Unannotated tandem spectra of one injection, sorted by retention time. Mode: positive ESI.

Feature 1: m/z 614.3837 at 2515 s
105.034; 100 | 149.023; 41 | 263.058; 31 | 306.103; 18 | 307.100; 18 | 319.011; 42 | 326.979; 19 | 341.993; 29 | 342.991; 28 | 344.990; 33

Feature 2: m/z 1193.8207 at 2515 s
149.023; 100 | 150.027; 33 | 151.028; 8 | 167.034; 12 | 171.005; 9 | 189.016; 12 | 301.141; 40 | 302.144; 6 | 413.266; 89 | 414.269; 23

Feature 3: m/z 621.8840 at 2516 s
193.966; 79 | 211.976; 100 | 226.008; 19 | 242.002; 38 | 269.997; 21 | 285.992; 20 | 306.090; 21 | 323.093; 30 | 324.100; 22 | 338.132; 31

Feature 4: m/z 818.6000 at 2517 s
193.966; 92 | 211.977; 100 | 242.002; 49 | 269.997; 27 | 285.992; 35 | 306.090; 46 | 323.094; 48 | 324.100; 46 | 338.132; 35 | 418.216; 26

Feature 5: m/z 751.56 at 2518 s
171.138; 73 | 172.141; 9 | 175.133; 4 | 199.169; 29 | 200.173; 4 | 227.200; 30 | 228.204; 5 | 255.232; 100 | 256.235; 17 | 337.182; 4

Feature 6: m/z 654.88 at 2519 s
227.200; 100 | 228.204; 16 | 233.174; 28 | 236.878; 6 | 254.889; 7 | 291.215; 6 | 311.294; 32 | 312.298; 8 | 382.877; 6 | 383.885; 19

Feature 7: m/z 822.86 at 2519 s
229.008; 47 | 233.175; 95 | 236.153; 48 | 291.217; 25 | 359.020; 26 | 403.203; 100 | 433.150; 36 | 434.378; 44 | 459.266; 46 | 471.299; 27

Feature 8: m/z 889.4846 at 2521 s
149.023; 42 | 252.872; 22 | 328.904; 39 | 355.890; 27 | 356.898; 43 | 372.894; 100 | 382.878; 62 | 383.885; 68 | 499.389; 36 | 502.899; 24

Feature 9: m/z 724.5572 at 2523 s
57.071; 3 | 59.050; 7 | 71.086; 4 | 85.102; 2 | 95.086; 3 | 149.023; 3 | 199.169; 99 | 200.173; 14 | 227.200; 100 | 228.204; 16

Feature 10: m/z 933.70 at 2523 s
193.966; 44 | 211.976; 67 | 233.175; 65 | 259.169; 43 | 310.158; 62 | 329.177; 100 | 347.188; 44 | 477.194; 85 | 589.319; 34 | 911.627; 26

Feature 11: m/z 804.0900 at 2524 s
171.005; 4 | 189.016; 6 | 301.141; 34 | 302.144; 7 | 413.266; 100 | 414.269; 30 | 415.272; 5

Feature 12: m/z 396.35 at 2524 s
90.056; 30 | 132.102; 13 | 149.023; 64 | 150.027; 88 | 151.028; 100 | 152.031; 40 | 153.033; 2 | 168.037; 4 | 169.039; 5 | 170.042; 3

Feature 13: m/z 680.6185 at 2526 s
57.034; 9 | 57.071; 17 | 59.050; 61 | 71.086; 26 | 87.045; 10 | 101.060; 44 | 111.044; 62 | 117.091; 9 | 129.055; 100 | 147.065; 33

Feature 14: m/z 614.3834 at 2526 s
105.034; 100 | 149.023; 41 | 263.057; 24 | 307.100; 19 | 319.011; 41 | 321.006; 17 | 326.980; 17 | 341.993; 28 | 342.990; 21 | 344.990; 35

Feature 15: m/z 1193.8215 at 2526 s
149.023; 72 | 150.027; 23 | 151.028; 6 | 167.034; 7 | 171.005; 11 | 189.016; 14 | 301.141; 49 | 302.144; 8 | 413.266; 100 | 414.269; 26

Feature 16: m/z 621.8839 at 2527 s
193.966; 79 | 211.977; 100 | 226.008; 17 | 242.002; 39 | 269.997; 21 | 285.992; 20 | 306.091; 21 | 323.094; 35 | 324.100; 18 | 338.133; 25

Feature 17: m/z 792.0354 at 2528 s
149.023; 100 | 150.027; 9 | 167.034; 6 | 339.197; 16 | 357.208; 61 | 358.211; 14 | 375.219; 16 | 376.222; 4 | 505.225; 14 | 506.228; 5

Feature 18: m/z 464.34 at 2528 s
121.065; 10 | 133.086; 5 | 149.023; 100 | 150.027; 9 | 167.034; 9 | 223.063; 7 | 225.044; 6 | 227.200; 19 | 255.231; 7 | 299.062; 10

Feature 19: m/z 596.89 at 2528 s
149.023; 100 | 199.169; 29 | 311.040; 17 | 329.050; 29 | 339.197; 13 | 355.030; 12 | 357.208; 54 | 375.219; 17 | 441.176; 20 | 505.224; 13

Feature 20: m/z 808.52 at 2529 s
149.023; 62 | 306.102; 47 | 316.014; 64 | 317.012; 32 | 319.011; 40 | 323.982; 32 | 341.993; 100 | 342.992; 52 | 344.990; 34 | 350.092; 39

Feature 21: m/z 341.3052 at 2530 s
57.034; 29 | 57.071; 100 | 69.071; 23 | 71.086; 91 | 81.071; 32 | 83.086; 25 | 85.102; 57 | 95.086; 48 | 97.102; 18 | 109.102; 22

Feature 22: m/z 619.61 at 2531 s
193.966; 89 | 211.977; 100 | 242.002; 48 | 269.997; 29 | 285.992; 28 | 288.080; 22 | 306.091; 34 | 323.094; 49 | 324.102; 28 | 338.132; 43

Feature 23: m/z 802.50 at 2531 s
167.034; 14 | 168.038; 4 | 171.006; 4 | 189.016; 5 | 301.141; 31 | 302.144; 4 | 353.127; 3 | 357.207; 4 | 413.266; 100 | 414.270; 20

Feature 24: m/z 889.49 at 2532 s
256.945; 26 | 328.904; 33 | 354.881; 22 | 355.890; 28 | 356.898; 41 | 372.894; 100 | 382.878; 70 | 383.885; 71 | 485.019; 30 | 502.899; 31

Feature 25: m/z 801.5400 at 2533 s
167.034; 100 | 168.037; 22 | 189.016; 3 | 301.140; 26 | 335.116; 3 | 353.126; 3 | 357.208; 10 | 391.282; 2 | 413.266; 95 | 413.322; 3

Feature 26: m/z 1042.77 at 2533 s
149.023; 100 | 157.122; 6 | 167.034; 10 | 175.133; 14 | 227.200; 8 | 233.175; 6 | 252.872; 4 | 254.888; 5 | 382.878; 6 | 383.886; 16

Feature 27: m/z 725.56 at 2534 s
171.138; 8 | 199.169; 91 | 200.173; 15 | 227.200; 100 | 228.204; 18 | 255.232; 10 | 256.235; 2

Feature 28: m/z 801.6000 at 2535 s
167.034; 58 | 168.037; 13 | 171.005; 2 | 189.016; 3 | 301.141; 28 | 335.117; 3 | 339.200; 2 | 353.125; 7 | 357.208; 8 | 413.266; 100

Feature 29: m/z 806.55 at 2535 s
189.016; 9 | 301.140; 44 | 302.144; 21 | 306.101; 7 | 316.013; 11 | 341.993; 22 | 350.091; 9 | 413.266; 100 | 414.269; 100 | 415.272; 23

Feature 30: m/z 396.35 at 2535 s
90.055; 30 | 132.102; 12 | 149.023; 71 | 150.027; 96 | 151.028; 100 | 152.031; 43 | 153.033; 3 | 168.037; 4 | 169.039; 6 | 170.041; 3

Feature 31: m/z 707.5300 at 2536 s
149.023; 7 | 171.138; 12 | 199.169; 90 | 200.173; 13 | 227.200; 100 | 228.204; 16 | 255.231; 16 | 256.235; 3 | 316.321; 2

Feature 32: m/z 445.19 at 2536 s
167.055; 3 | 359.028; 6 | 360.029; 2 | 416.147; 7 | 417.155; 100 | 418.158; 30 | 419.153; 13

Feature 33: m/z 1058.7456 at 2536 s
105.034; 6 | 149.023; 14 | 211.977; 8 | 227.200; 8 | 339.197; 17 | 357.208; 100 | 358.211; 21 | 375.219; 39 | 376.222; 8 | 505.224; 7

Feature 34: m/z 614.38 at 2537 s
105.034; 100 | 149.023; 40 | 196.974; 18 | 263.058; 24 | 307.099; 19 | 317.011; 17 | 319.011; 43 | 341.993; 35 | 342.991; 30 | 344.990; 34

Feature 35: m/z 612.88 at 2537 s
149.023; 70 | 263.058; 43 | 306.102; 46 | 307.100; 49 | 316.013; 57 | 317.011; 46 | 319.011; 80 | 341.993; 100 | 342.991; 67 | 344.990; 66

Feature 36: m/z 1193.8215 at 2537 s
149.023; 100 | 150.027; 32 | 151.028; 8 | 167.034; 11 | 171.005; 8 | 189.016; 9 | 301.141; 30 | 302.144; 5 | 413.266; 64 | 414.269; 16

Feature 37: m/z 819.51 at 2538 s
175.133; 43 | 193.966; 76 | 211.976; 100 | 242.002; 45 | 306.091; 38 | 319.010; 29 | 323.094; 46 | 324.100; 42 | 338.132; 27 | 429.262; 26

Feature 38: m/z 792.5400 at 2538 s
149.023; 100 | 150.027; 10 | 167.034; 6 | 339.197; 17 | 340.201; 4 | 357.208; 62 | 358.211; 14 | 375.219; 18 | 505.224; 15 | 506.228; 5

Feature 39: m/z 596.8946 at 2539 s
149.023; 100 | 150.027; 10 | 167.034; 6 | 329.050; 5 | 339.197; 11 | 357.208; 45 | 358.212; 11 | 375.219; 15 | 376.222; 4 | 505.225; 5

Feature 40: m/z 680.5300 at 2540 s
147.065; 16 | 149.023; 9 | 175.133; 3 | 199.169; 91 | 200.173; 13 | 227.200; 100 | 228.204; 17 | 288.290; 3 | 291.279; 3

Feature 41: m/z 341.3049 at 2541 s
57.034; 27 | 57.071; 100 | 69.071; 20 | 71.086; 90 | 81.070; 26 | 83.086; 21 | 85.102; 57 | 95.086; 40 | 97.102; 15 | 109.102; 17

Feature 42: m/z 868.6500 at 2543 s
149.023; 100 | 150.027; 5 | 157.122; 8 | 167.034; 13 | 175.133; 15 | 193.966; 4 | 211.977; 8 | 227.200; 8 | 233.175; 6 | 299.061; 4

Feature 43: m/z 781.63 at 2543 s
167.034; 26 | 168.037; 6 | 241.180; 3 | 281.172; 4 | 301.140; 12 | 393.297; 100 | 413.266; 52

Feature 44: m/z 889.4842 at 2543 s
149.023; 47 | 252.872; 23 | 328.904; 41 | 355.890; 28 | 356.898; 41 | 372.894; 100 | 373.898; 22 | 382.878; 61 | 383.885; 68 | 502.899; 24

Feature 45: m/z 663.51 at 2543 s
149.023; 10 | 157.122; 3 | 175.133; 6 | 199.169; 91 | 200.173; 14 | 227.200; 100 | 228.204; 16 | 233.174; 2 | 272.294; 5 | 274.274; 3

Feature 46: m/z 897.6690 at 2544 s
149.023; 88 | 157.122; 20 | 175.133; 39 | 211.977; 20 | 221.961; 100 | 233.175; 15 | 235.976; 12 | 239.971; 95 | 266.958; 22 | 329.177; 14

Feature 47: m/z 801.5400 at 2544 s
167.034; 100 | 168.037; 19 | 169.038; 2 | 279.159; 4 | 301.141; 15 | 335.118; 2 | 353.126; 9 | 357.207; 7 | 391.285; 3 | 413.266; 61

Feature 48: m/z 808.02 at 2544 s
149.023; 45 | 306.102; 49 | 316.014; 60 | 323.982; 33 | 341.993; 100 | 342.992; 35 | 350.092; 39 | 414.269; 41 | 415.272; 29 | 436.107; 29

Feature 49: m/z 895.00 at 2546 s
211.976; 32 | 227.200; 25 | 233.175; 45 | 235.977; 100 | 253.987; 42 | 310.158; 43 | 329.177; 35 | 348.102; 48 | 357.209; 22 | 477.193; 36

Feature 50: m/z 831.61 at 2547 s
175.133; 66 | 193.966; 42 | 211.977; 57 | 221.961; 27 | 233.174; 37 | 266.958; 100 | 277.162; 62 | 295.172; 81 | 379.083; 49 | 491.209; 30

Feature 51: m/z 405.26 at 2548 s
109.102; 13 | 111.117; 2 | 125.096; 3 | 126.128; 3 | 127.112; 17 | 149.023; 100 | 150.027; 4 | 165.018; 9 | 167.034; 4

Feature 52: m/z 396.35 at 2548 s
90.055; 26 | 132.102; 11 | 149.023; 63 | 150.027; 94 | 151.028; 100 | 152.031; 41 | 153.033; 3 | 167.034; 2 | 168.037; 4 | 169.039; 6

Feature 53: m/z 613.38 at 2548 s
105.034; 100 | 149.023; 40 | 263.057; 22 | 307.099; 22 | 316.014; 22 | 317.012; 18 | 319.011; 34 | 341.993; 37 | 342.991; 33 | 344.990; 32

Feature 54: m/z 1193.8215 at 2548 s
149.023; 100 | 150.027; 32 | 151.028; 7 | 167.034; 11 | 171.005; 9 | 189.016; 12 | 301.141; 45 | 302.144; 7 | 413.266; 93 | 414.269; 23

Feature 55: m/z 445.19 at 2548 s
167.055; 4 | 359.028; 6 | 416.147; 8 | 417.155; 100 | 418.158; 29 | 419.153; 14

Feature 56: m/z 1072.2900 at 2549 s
149.023; 100 | 150.027; 12 | 175.133; 12 | 235.977; 17 | 339.197; 17 | 348.103; 10 | 357.208; 70 | 358.212; 13 | 375.219; 23 | 505.224; 20

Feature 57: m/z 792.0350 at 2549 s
149.023; 100 | 150.027; 10 | 167.034; 6 | 339.197; 20 | 340.201; 5 | 357.208; 65 | 358.211; 16 | 375.219; 17 | 505.224; 16 | 506.228; 5

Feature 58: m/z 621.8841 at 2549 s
193.966; 81 | 211.977; 100 | 226.008; 19 | 242.002; 43 | 269.997; 21 | 285.992; 19 | 306.090; 20 | 323.094; 37 | 324.100; 20 | 338.132; 29

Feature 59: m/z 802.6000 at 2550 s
167.034; 13 | 168.037; 5 | 171.005; 4 | 189.016; 6 | 301.141; 32 | 302.144; 4 | 353.127; 4 | 357.207; 5 | 413.266; 100 | 414.269; 23

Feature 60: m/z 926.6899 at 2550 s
149.023; 100 | 150.027; 12 | 157.122; 22 | 175.133; 46 | 221.960; 10 | 233.175; 18 | 294.914; 14 | 299.061; 12 | 537.305; 40 | 538.307; 9

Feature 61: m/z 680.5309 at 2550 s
57.034; 4 | 59.050; 27 | 71.086; 4 | 87.045; 4 | 117.091; 4 | 129.055; 5 | 199.169; 100 | 200.173; 14 | 227.200; 94 | 228.204; 15

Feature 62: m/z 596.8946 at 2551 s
105.034; 4 | 149.023; 100 | 150.027; 8 | 167.034; 6 | 329.050; 6 | 339.198; 11 | 357.208; 43 | 358.211; 10 | 375.219; 15 | 505.225; 5

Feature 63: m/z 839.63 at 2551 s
175.133; 100 | 193.966; 48 | 211.976; 56 | 233.175; 44 | 258.931; 23 | 306.091; 36 | 339.196; 28 | 357.209; 85 | 375.221; 26 | 505.224; 27

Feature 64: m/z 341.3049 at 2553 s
57.034; 30 | 57.071; 100 | 67.055; 19 | 69.071; 21 | 71.086; 96 | 81.071; 30 | 83.086; 22 | 85.102; 59 | 95.086; 42 | 109.102; 23

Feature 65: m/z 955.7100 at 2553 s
149.023; 100 | 175.133; 23 | 240.081; 15 | 308.142; 32 | 310.159; 41 | 311.165; 19 | 329.177; 67 | 347.187; 27 | 357.208; 24 | 567.431; 20

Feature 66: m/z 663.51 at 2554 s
149.023; 4 | 175.133; 2 | 199.169; 91 | 200.172; 13 | 227.200; 100 | 228.204; 16

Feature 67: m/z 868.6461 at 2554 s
149.023; 100 | 157.122; 12 | 167.034; 12 | 175.133; 24 | 193.966; 8 | 211.977; 17 | 227.200; 12 | 233.175; 9 | 311.902; 7 | 337.880; 7

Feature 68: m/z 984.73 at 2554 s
149.023; 100 | 167.034; 6 | 175.133; 13 | 336.174; 10 | 337.175; 7 | 339.197; 9 | 355.216; 11 | 357.208; 41 | 375.219; 12 | 505.224; 15

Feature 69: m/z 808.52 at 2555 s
149.023; 44 | 193.977; 27 | 306.102; 49 | 316.013; 59 | 323.982; 32 | 324.112; 26 | 341.993; 100 | 342.992; 35 | 350.091; 42 | 436.107; 30

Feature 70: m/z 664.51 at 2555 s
149.023; 6 | 175.133; 4 | 199.169; 90 | 200.172; 14 | 227.200; 100 | 228.204; 20

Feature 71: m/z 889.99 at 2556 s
256.945; 26 | 328.904; 33 | 354.881; 23 | 355.890; 27 | 356.898; 40 | 372.894; 100 | 382.878; 68 | 383.885; 70 | 485.019; 29 | 502.899; 30

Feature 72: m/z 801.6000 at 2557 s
167.034; 100 | 168.037; 23 | 301.141; 22 | 335.118; 4 | 339.197; 2 | 353.127; 13 | 357.208; 7 | 391.284; 4 | 413.266; 63 | 483.135; 3

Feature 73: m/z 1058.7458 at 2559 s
105.034; 6 | 149.023; 13 | 211.977; 8 | 227.200; 10 | 339.197; 18 | 357.208; 100 | 358.211; 20 | 375.219; 39 | 376.222; 8 | 505.224; 7

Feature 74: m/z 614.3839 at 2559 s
105.034; 100 | 149.023; 41 | 263.058; 23 | 306.102; 18 | 307.100; 18 | 316.013; 21 | 319.011; 39 | 341.993; 41 | 342.991; 26 | 344.990; 28

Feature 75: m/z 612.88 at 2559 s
149.023; 73 | 263.057; 56 | 307.099; 58 | 316.014; 50 | 317.010; 52 | 319.011; 100 | 324.979; 48 | 341.993; 95 | 342.991; 96 | 344.990; 77

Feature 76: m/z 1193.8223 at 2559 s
149.023; 82 | 150.027; 26 | 151.028; 6 | 167.034; 10 | 171.005; 9 | 189.016; 13 | 301.141; 47 | 302.144; 8 | 413.266; 100 | 414.269; 25

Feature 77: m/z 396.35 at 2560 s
89.060; 3 | 90.056; 31 | 132.102; 12 | 149.023; 68 | 150.027; 89 | 151.028; 100 | 152.031; 41 | 153.033; 2 | 168.037; 3 | 169.039; 6

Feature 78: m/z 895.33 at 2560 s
219.965; 35 | 227.201; 54 | 233.175; 99 | 235.977; 100 | 237.975; 29 | 253.987; 46 | 291.216; 24 | 348.102; 58 | 425.828; 26 | 507.225; 25

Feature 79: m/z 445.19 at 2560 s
167.055; 3 | 359.028; 6 | 360.028; 2 | 416.148; 7 | 417.155; 100 | 418.158; 29 | 419.153; 12

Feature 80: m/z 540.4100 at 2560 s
115.076; 3 | 117.091; 4 | 132.102; 3 | 148.097; 2 | 149.023; 5 | 150.112; 18 | 199.169; 2 | 227.200; 100 | 228.204; 16 | 299.061; 3

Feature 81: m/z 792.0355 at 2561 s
149.023; 100 | 150.027; 9 | 167.034; 7 | 339.197; 18 | 340.201; 4 | 357.208; 61 | 358.211; 15 | 375.219; 18 | 505.224; 16 | 506.228; 5

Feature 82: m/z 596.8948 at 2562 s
105.034; 5 | 149.023; 100 | 150.027; 9 | 167.034; 5 | 329.051; 6 | 339.197; 12 | 357.208; 43 | 358.212; 11 | 375.219; 15 | 505.226; 5

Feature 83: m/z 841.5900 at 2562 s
175.133; 34 | 227.013; 27 | 227.200; 100 | 228.204; 10 | 233.175; 15 | 357.018; 35 | 357.210; 10 | 469.144; 8 | 679.459; 8 | 737.500; 8

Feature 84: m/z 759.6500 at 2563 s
227.200; 100 | 240.080; 26 | 241.180; 51 | 254.096; 24 | 259.191; 36 | 308.142; 36 | 310.158; 58 | 311.165; 29 | 329.177; 76 | 347.189; 36

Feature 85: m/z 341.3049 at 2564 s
57.034; 28 | 57.071; 100 | 69.071; 18 | 71.086; 81 | 81.071; 26 | 83.086; 20 | 85.102; 60 | 95.086; 43 | 97.102; 15 | 109.102; 21

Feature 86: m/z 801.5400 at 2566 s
167.034; 100 | 168.037; 25 | 169.039; 2 | 301.141; 30 | 335.116; 7 | 339.195; 3 | 353.126; 9 | 357.208; 14 | 413.266; 87 | 413.322; 3

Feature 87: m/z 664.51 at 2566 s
149.023; 5 | 175.133; 4 | 199.169; 92 | 200.173; 15 | 227.200; 100 | 228.204; 18

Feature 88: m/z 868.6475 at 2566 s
149.023; 100 | 150.027; 5 | 157.122; 14 | 167.034; 13 | 175.133; 28 | 211.977; 11 | 227.201; 12 | 233.175; 12 | 299.061; 5 | 478.368; 6

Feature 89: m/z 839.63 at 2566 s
117.091; 12 | 149.023; 100 | 150.027; 2 | 157.122; 4 | 167.034; 12 | 175.133; 8 | 233.175; 3 | 357.208; 3

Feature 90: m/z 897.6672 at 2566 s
149.023; 76 | 157.122; 10 | 175.133; 18 | 211.976; 10 | 221.961; 100 | 222.964; 10 | 239.971; 97 | 266.958; 21 | 283.962; 14 | 357.208; 18

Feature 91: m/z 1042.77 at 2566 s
149.023; 100 | 157.122; 6 | 167.034; 10 | 175.133; 13 | 227.201; 20 | 233.175; 4 | 254.888; 3 | 357.209; 10 | 358.210; 4 | 383.886; 9

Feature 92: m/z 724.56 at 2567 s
171.138; 73 | 172.141; 8 | 199.169; 14 | 227.200; 16 | 228.204; 3 | 255.232; 100 | 256.235; 18

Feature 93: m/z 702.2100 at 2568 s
149.023; 100 | 150.027; 12 | 167.034; 8 | 223.063; 6 | 225.043; 5 | 285.009; 13 | 299.061; 11 | 355.070; 12 | 359.028; 14 | 360.028; 4

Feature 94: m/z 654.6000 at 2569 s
147.065; 100 | 149.023; 28 | 157.122; 9 | 175.133; 23 | 227.200; 77 | 228.204; 11 | 233.175; 11 | 284.294; 16 | 357.208; 11 | 458.909; 12

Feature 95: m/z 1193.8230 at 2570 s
149.023; 96 | 150.027; 27 | 151.028; 7 | 167.034; 11 | 171.005; 11 | 189.016; 14 | 301.141; 48 | 302.144; 7 | 413.266; 100 | 414.269; 25

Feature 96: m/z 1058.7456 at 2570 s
105.034; 5 | 149.023; 8 | 211.977; 7 | 337.180; 4 | 339.197; 19 | 357.208; 100 | 358.212; 20 | 375.219; 38 | 376.222; 7 | 505.225; 7

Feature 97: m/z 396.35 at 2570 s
89.060; 5 | 90.056; 55 | 132.102; 24 | 149.023; 69 | 150.027; 90 | 151.028; 100 | 152.031; 41 | 168.037; 4 | 169.039; 6 | 394.299; 3

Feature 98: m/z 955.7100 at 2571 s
149.023; 100 | 150.027; 9 | 319.011; 13 | 329.177; 14 | 339.197; 15 | 344.990; 11 | 357.208; 56 | 358.211; 13 | 375.219; 12 | 505.225; 23

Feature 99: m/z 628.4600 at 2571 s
149.023; 25 | 175.133; 8 | 223.063; 5 | 227.200; 100 | 228.204; 16 | 285.009; 9 | 299.061; 6 | 355.069; 10 | 356.070; 4 | 359.028; 5

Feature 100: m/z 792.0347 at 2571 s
149.023; 100 | 150.027; 9 | 167.034; 7 | 319.011; 6 | 339.197; 19 | 357.208; 60 | 358.211; 16 | 375.219; 18 | 505.224; 18 | 506.227; 6

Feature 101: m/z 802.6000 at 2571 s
167.034; 9 | 171.005; 4 | 189.016; 6 | 301.141; 31 | 302.144; 4 | 339.198; 4 | 357.209; 15 | 375.219; 5 | 413.266; 100 | 414.269; 20

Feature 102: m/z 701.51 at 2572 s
149.023; 100 | 150.027; 11 | 167.034; 10 | 223.064; 6 | 225.043; 5 | 285.009; 16 | 299.061; 14 | 341.305; 9 | 355.069; 16 | 359.028; 17

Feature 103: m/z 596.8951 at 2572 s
105.034; 12 | 117.092; 4 | 149.023; 100 | 150.027; 9 | 167.034; 7 | 339.198; 11 | 357.208; 47 | 358.212; 8 | 375.219; 15 | 505.225; 6

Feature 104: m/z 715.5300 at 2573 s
149.023; 9 | 175.133; 6 | 227.200; 16 | 233.174; 3 | 249.257; 3 | 267.268; 11 | 285.278; 11 | 341.305; 100 | 416.147; 7

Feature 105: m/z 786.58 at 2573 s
281.171; 5 | 301.141; 17 | 302.144; 9 | 353.127; 9 | 393.297; 100 | 394.301; 97 | 395.303; 20 | 413.266; 42 | 414.269; 44 | 415.272; 10

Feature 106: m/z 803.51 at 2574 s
167.033; 4 | 189.016; 6 | 301.140; 29 | 302.144; 7 | 339.197; 5 | 357.208; 16 | 358.210; 4 | 375.218; 5 | 413.266; 100 | 414.269; 29

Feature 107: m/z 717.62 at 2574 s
149.023; 6 | 227.200; 10 | 249.257; 3 | 267.268; 11 | 285.278; 12 | 286.282; 2 | 341.305; 100 | 342.308; 25 | 343.311; 2 | 416.147; 5

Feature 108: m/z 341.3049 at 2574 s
57.034; 26 | 57.071; 100 | 69.071; 17 | 71.086; 84 | 81.070; 26 | 83.086; 19 | 85.102; 56 | 95.086; 40 | 97.102; 17 | 109.102; 19

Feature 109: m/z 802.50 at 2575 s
167.034; 19 | 168.037; 4 | 189.016; 5 | 301.140; 33 | 302.143; 5 | 339.196; 4 | 357.208; 16 | 375.217; 5 | 413.266; 100 | 414.269; 23

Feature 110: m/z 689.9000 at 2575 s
291.216; 25 | 298.310; 84 | 299.313; 23 | 341.304; 23 | 361.026; 25 | 389.159; 75 | 390.166; 63 | 462.188; 100 | 463.191; 36 | 687.492; 51

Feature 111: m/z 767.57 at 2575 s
167.034; 100 | 168.037; 9 | 315.109; 7 | 341.305; 10 | 353.127; 11 | 357.208; 12 | 393.297; 20 | 394.300; 25 | 395.303; 13 | 427.234; 8

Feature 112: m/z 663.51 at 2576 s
149.023; 2 | 171.138; 6 | 199.169; 92 | 200.173; 13 | 227.200; 100 | 228.204; 17 | 255.231; 8

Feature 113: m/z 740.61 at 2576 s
157.067; 4 | 175.133; 5 | 310.159; 13 | 329.177; 5 | 341.305; 5 | 381.297; 100 | 382.225; 3 | 382.300; 28 | 383.304; 4 | 441.339; 5

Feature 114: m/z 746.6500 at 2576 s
175.133; 36 | 241.022; 28 | 241.180; 48 | 259.190; 34 | 341.305; 100 | 342.308; 25 | 357.210; 38 | 430.248; 40 | 431.247; 43 | 433.246; 56

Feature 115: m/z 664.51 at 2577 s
149.023; 3 | 171.138; 7 | 175.133; 2 | 199.169; 87 | 200.172; 14 | 227.200; 100 | 228.204; 17 | 229.206; 2 | 255.232; 11 | 256.234; 3

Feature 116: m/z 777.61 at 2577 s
167.034; 100 | 168.037; 7 | 241.180; 23 | 259.190; 14 | 279.159; 4 | 357.207; 3 | 358.209; 2 | 685.069; 2 | 753.763; 2

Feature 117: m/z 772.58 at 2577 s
189.016; 5 | 301.141; 29 | 302.144; 6 | 338.189; 9 | 339.195; 7 | 341.304; 13 | 357.208; 18 | 375.219; 6 | 413.266; 100 | 414.269; 33

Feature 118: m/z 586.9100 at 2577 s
149.023; 100 | 217.998; 43 | 218.995; 44 | 227.201; 88 | 330.123; 43 | 331.121; 41 | 339.197; 25 | 357.208; 99 | 358.213; 26 | 375.219; 34

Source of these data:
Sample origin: Theonella swinhoei
Mass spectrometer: Q Exactive
Study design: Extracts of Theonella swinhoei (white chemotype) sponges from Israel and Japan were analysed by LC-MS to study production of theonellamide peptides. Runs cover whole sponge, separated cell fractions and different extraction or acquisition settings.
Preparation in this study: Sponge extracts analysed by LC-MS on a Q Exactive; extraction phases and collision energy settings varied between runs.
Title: Theonella swinhoei (white chemotype)
MassIVE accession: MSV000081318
